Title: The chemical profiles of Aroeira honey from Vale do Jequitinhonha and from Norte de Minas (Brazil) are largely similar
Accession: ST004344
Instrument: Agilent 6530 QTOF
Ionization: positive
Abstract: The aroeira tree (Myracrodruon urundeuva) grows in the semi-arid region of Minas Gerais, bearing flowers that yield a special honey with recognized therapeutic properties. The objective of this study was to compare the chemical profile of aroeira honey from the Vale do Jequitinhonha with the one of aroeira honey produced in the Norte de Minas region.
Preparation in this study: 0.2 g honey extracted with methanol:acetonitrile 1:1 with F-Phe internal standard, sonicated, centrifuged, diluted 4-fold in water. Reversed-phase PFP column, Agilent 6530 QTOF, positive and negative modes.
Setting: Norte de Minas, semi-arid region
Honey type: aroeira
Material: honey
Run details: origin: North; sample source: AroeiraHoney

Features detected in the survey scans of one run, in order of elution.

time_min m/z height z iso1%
3.38 388.158 2.0e3 - -
3.38 340.138 1.9e3 - -
3.38 510.114 1.9e3 - -
3.38 382.000 1.9e3 - -
3.38 315.155 1.9e3 - -
3.38 448.181 1.6e3 - -
3.38 253.071 1.5e3 - -
3.38 140.072 1.5e3 - -
3.38 204.063 1.4e3 - -
3.38 172.061 1.4e3 - -
3.38 562.209 1.3e3 - -
3.38 382.152 1.3e3 - -
3.38 201.009 1.3e3 - -
3.38 479.138 1.2e3 - -
3.38 326.126 1.1e3 - -
3.38 389.106 1.1e3 - -
3.39 398.154 4.0e3 - -
3.39 106.065 4.0e3 - -
3.39 122.098 3.0e3 - -
3.39 140.958 1.8e3 - -
3.39 313.090 1.5e3 - -
3.39 149.060 1.5e3 - -
3.40 158.154 2.2e3 - -
3.40 152.069 2.0e3 - -
3.40 231.082 1.4e3 - -
3.41 303.108 2.3e3 - -
3.41 122.968 1.8e3 - -
3.42 163.061 1.1e3 - -
3.43 288.111 1.2e3 - -
3.44 186.970 1.5e3 - -
3.44 316.995 1.3e3 - -
3.44 254.996 1.3e3 - -
3.45 122.965 1.5e3 - -
3.45 234.150 1.4e3 - -
3.46 241.945 2.1e3 - -
3.46 204.056 1.4e3 - -
3.46 219.020 1.2e3 - -
3.46 116.932 1.2e3 - -
3.47 102.128 1.3e3 - -
3.48 314.127 1.4e3 - -
